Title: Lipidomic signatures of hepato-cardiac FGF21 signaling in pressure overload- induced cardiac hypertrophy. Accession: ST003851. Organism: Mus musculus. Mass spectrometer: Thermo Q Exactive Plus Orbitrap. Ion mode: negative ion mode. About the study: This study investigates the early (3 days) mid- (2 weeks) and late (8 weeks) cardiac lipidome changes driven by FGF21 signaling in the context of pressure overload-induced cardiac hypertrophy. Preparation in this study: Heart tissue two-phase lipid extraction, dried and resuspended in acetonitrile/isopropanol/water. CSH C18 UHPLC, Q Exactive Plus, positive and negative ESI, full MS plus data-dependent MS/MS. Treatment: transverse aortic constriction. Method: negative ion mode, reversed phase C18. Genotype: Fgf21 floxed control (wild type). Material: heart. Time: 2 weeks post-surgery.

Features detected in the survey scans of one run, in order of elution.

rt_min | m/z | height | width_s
1.23 | 450.3594 | 1.1e5 | 7
1.23 | 511.0399 | 1.0e5 | 9
1.23 | 601.0298 | 9.7e4 | 5
1.23 | 533.0431 | 9.0e4 | 10
1.23 | 583.0396 | 9.0e4 | 7
1.23 | 212.9968 | 8.9e4 | 4
1.23 | 475.0217 | 7.6e4 | 15
1.23 | 453.0186 | 7.1e4 | 6
1.23 | 455.0143 | 7.0e4 | 20
1.23 | 609.3221 | 6.6e4 | 6
1.23 | 413.0059 | 6.5e4 | 27
1.24 | 1061.6800 | 2.3e5 | 9
1.24 | 670.2895 | 1.7e5 | 7
1.24 | 460.2842 | 1.1e5 | 4
1.24 | 333.0186 | 1.1e5 | 11
1.24 | 256.2363 | 1.1e5 | 7
1.24 | 387.0270 | 9.4e4 | 10
1.24 | 305.0233 | 8.9e4 | 11
1.24 | 337.0298 | 8.9e4 | 8
1.24 | 331.0028 | 8.5e4 | 5
1.24 | 532.2997 | 8.4e4 | 4
1.24 | 335.0141 | 8.4e4 | 6
1.24 | 164.9956 | 8.3e4 | 12
1.24 | 367.0203 | 7.7e4 | 11
1.24 | 230.9879 | 7.6e4 | 9
1.24 | 303.0075 | 7.6e4 | 13
1.24 | 529.0309 | 7.4e4 | 28
1.24 | 313.0122 | 7.0e4 | 13
1.24 | 612.2612 | 6.7e4 | 5
1.25 | 480.3005 | 3.0e5 | 6
1.25 | 321.2203 | 2.5e5 | 10
1.25 | 530.3027 | 1.9e5 | 8
1.25 | 241.0102 | 1.8e5 | 11
1.25 | 189.0071 | 1.4e5 | 46
1.25 | 557.3212 | 1.3e5 | 7
1.25 | 269.2124 | 1.2e5 | 7
1.25 | 792.1834 | 1.2e5 | 10
1.25 | 340.8600 | 1.1e5 | 11
1.25 | 267.0064 | 9.8e4 | 18
1.25 | 321.0181 | 9.5e4 | 5
1.25 | 255.0261 | 9.3e4 | 9
1.25 | 624.3525 | 8.8e4 | 12
1.25 | 427.0213 | 8.1e4 | 13
1.25 | 221.0037 | 7.8e4 | 13
1.25 | 483.0457 | 7.7e4 | 15
1.25 | 409.0310 | 7.5e4 | 7
1.25 | 379.0205 | 7.3e4 | 28
1.25 | 519.0271 | 7.2e4 | 13
1.25 | 185.0021 | 6.8e4 | 22
1.25 | 531.0275 | 6.8e4 | 7
1.26 | 343.8532 | 1.2e5 | 14
1.26 | 791.1856 | 1.0e5 | 8
1.26 | 939.6665 | 9.1e4 | 4
1.26 | 392.8386 | 8.9e4 | 9
1.26 | 611.0342 | 8.3e4 | 10
1.26 | 216.9923 | 8.1e4 | 92
1.26 | 223.0193 | 7.8e4 | 13
1.26 | 501.0367 | 7.4e4 | 9
1.26 | 1138.5870 | 7.1e4 | 4
1.26 | 269.0055 | 6.9e4 | 6
1.26 | 535.0222 | 6.7e4 | 30
1.27 | 608.3188 | 2.3e5 | 8
1.27 | 349.0135 | 8.9e4 | 11
1.27 | 757.2337 | 7.9e4 | 6
1.27 | 255.0061 | 7.3e4 | 16
1.27 | 543.0463 | 7.3e4 | 13
1.27 | 451.0029 | 6.9e4 | 14
1.27 | 507.0277 | 6.7e4 | 5
1.28 | 188.9971 | 1.8e5 | 31
1.28 | 170.9863 | 1.7e5 | 18
1.28 | 259.0009 | 1.7e5 | 12
1.28 | 445.3369 | 1.4e5 | 7
1.28 | 152.9956 | 1.3e5 | 16
1.28 | 212.9972 | 9.2e4 | 7
1.28 | 415.0215 | 9.2e4 | 12
1.28 | 691.2615 | 9.1e4 | 6
1.28 | 197.0022 | 8.5e4 | 15
1.28 | 183.0064 | 7.9e4 | 11
1.28 | 479.0339 | 7.9e4 | 29
1.28 | 286.9960 | 7.9e4 | 10
1.28 | 451.0392 | 7.5e4 | 13
1.28 | 401.0421 | 7.4e4 | 9
1.28 | 375.0091 | 7.2e4 | 10
1.28 | 497.0248 | 7.0e4 | 17
1.28 | 369.0364 | 6.9e4 | 14
1.28 | 531.3064 | 6.7e4 | 4
1.29 | 351.0091 | 1.3e5 | 12
1.29 | 383.0156 | 1.1e5 | 13
1.29 | 205.0085 | 1.0e5 | 15
1.29 | 229.0089 | 9.9e4 | 10
1.29 | 298.9963 | 8.6e4 | 13
1.29 | 230.9882 | 8.5e4 | 6
1.29 | 419.0332 | 8.1e4 | 11
1.29 | 615.0461 | 8.0e4 | 10
1.29 | 169.0070 | 7.6e4 | 8
1.29 | 285.0169 | 6.7e4 | 11
1.29 | 179.0114 | 6.6e4 | 7
1.30 | 295.2281 | 2.1e5 | 6
1.30 | 506.3254 | 1.4e5 | 11
1.30 | 323.0138 | 1.3e5 | 10
1.30 | 188.0918 | 1.1e5 | 10
1.30 | 353.0246 | 9.8e4 | 10
1.30 | 365.0246 | 8.9e4 | 10
1.30 | 367.0039 | 8.0e4 | 14
1.30 | 680.3251 | 7.2e4 | 7
1.30 | 253.0104 | 6.8e4 | 10
1.30 | 537.0183 | 6.8e4 | 13
1.30 | 327.0078 | 6.7e4 | 13
1.30 | 224.9981 | 6.7e4 | 15
1.32 | 291.0074 | 1.6e5 | 14
1.32 | 947.6119 | 1.2e5 | 4
1.32 | 488.3597 | 1.0e5 | 7
1.32 | 437.0236 | 9.3e4 | 11
1.32 | 245.0041 | 8.4e4 | 6
1.32 | 228.9926 | 7.9e4 | 18
1.32 | 363.0094 | 7.4e4 | 13
1.32 | 401.0061 | 7.3e4 | 13
1.32 | 503.0161 | 7.0e4 | 14
1.32 | 429.0371 | 6.9e4 | 13
1.32 | 621.0380 | 6.8e4 | 14
1.33 | 469.3327 | 7.4e4 | 5
1.33 | 289.0120 | 7.1e4 | 6
1.34 | 314.8610 | 1.1e5 | 19
1.34 | 186.9977 | 9.4e4 | 11
1.34 | 715.2762 | 8.7e4 | 6
1.34 | 190.9927 | 7.9e4 | 15
1.35 | 390.2691 | 2.2e5 | 6
1.35 | 299.2595 | 1.1e5 | 7
1.35 | 381.1962 | 7.7e4 | 4
1.35 | 426.3598 | 7.5e4 | 5
1.35 | 334.8243 | 7.2e4 | 9
1.36 | 301.9559 | 9.1e4 | 7
1.36 | 358.8485 | 8.7e4 | 11
1.36 | 327.2547 | 7.2e4 | 6
1.37 | 584.3576 | 1.7e5 | 8
1.37 | 349.8172 | 7.1e4 | 25
1.39 | 592.3626 | 1.5e5 | 13
1.39 | 216.8455 | 7.0e4 | 17
1.39 | 325.2755 | 6.6e4 | 5
1.40 | 287.9039 | 2.2e5 | 27
1.41 | 524.3363 | 2.5e5 | 7
1.41 | 401.8813 | 2.0e5 | 23
1.41 | 450.3595 | 1.6e5 | 7
1.41 | 514.3754 | 9.2e4 | 8
1.41 | 277.8749 | 7.8e4 | 23
1.42 | 215.8453 | 3.2e5 | 27
1.42 | 219.8323 | 1.4e5 | 23
1.42 | 229.8612 | 1.3e5 | 27
1.43 | 322.7981 | 8.0e4 | 24
1.43 | 456.8331 | 7.0e4 | 24
1.44 | 496.3649 | 1.6e5 | 7
1.45 | 307.2648 | 1.1e5 | 8
1.46 | 202.8563 | 3.4e5 | 23
1.52 | 556.3531 | 8.0e4 | 7
1.55 | 161.9124 | 1.3e5 | 23
1.55 | 466.2943 | 1.2e5 | 7
1.56 | 256.9065 | 2.0e5 | 23
1.56 | 552.3680 | 7.4e4 | 7
1.57 | 234.8196 | 7.1e4 | 16
1.61 | 300.7845 | 7.4e4 | 18
1.62 | 401.1431 | 1.5e5 | 6
1.64 | 477.3438 | 7.4e4 | 6
1.65 | 260.8991 | 1.2e5 | 23
1.67 | 202.8621 | 8.0e4 | 21
1.68 | 417.8765 | 8.0e4 | 21
1.69 | 197.8558 | 8.7e4 | 22
1.70 | 297.2438 | 8.6e4 | 9
1.72 | 242.9057 | 8.1e4 | 22
1.73 | 377.1432 | 1.2e5 | 6
1.73 | 245.0042 | 7.8e4 | 20
1.75 | 406.1456 | 1.6e5 | 5
1.75 | 264.9910 | 8.3e4 | 11
1.75 | 245.0037 | 7.7e4 | 5
1.75 | 497.0246 | 7.1e4 | 24
1.75 | 611.0344 | 6.7e4 | 23
1.76 | 218.9880 | 1.5e5 | 263
1.76 | 423.0084 | 7.2e4 | 24
1.76 | 475.0224 | 7.1e4 | 6
1.76 | 511.0398 | 7.1e4 | 11
1.76 | 247.0198 | 6.8e4 | 13
1.76 | 391.0024 | 6.6e4 | 26
1.77 | 558.3335 | 1.3e5 | 8
1.77 | 212.9973 | 1.1e5 | 9
1.77 | 433.0120 | 9.8e4 | 22
1.77 | 307.9074 | 6.8e4 | 8
1.78 | 508.3311 | 1.9e5 | 6
1.78 | 820.2149 | 1.4e5 | 9
1.78 | 209.0036 | 1.2e5 | 23
1.78 | 229.0090 | 1.1e5 | 26
1.78 | 392.8387 | 8.1e4 | 13
1.78 | 230.9879 | 7.8e4 | 7
1.78 | 399.0103 | 7.2e4 | 22
1.78 | 565.0489 | 6.7e4 | 24
1.78 | 173.0020 | 6.7e4 | 12
1.78 | 313.8630 | 6.6e4 | 9
1.79 | 405.0173 | 9.1e4 | 24
1.79 | 671.2858 | 9.1e4 | 7
1.79 | 276.9915 | 7.7e4 | 12
1.79 | 585.3521 | 7.7e4 | 9
1.79 | 698.3207 | 7.4e4 | 9
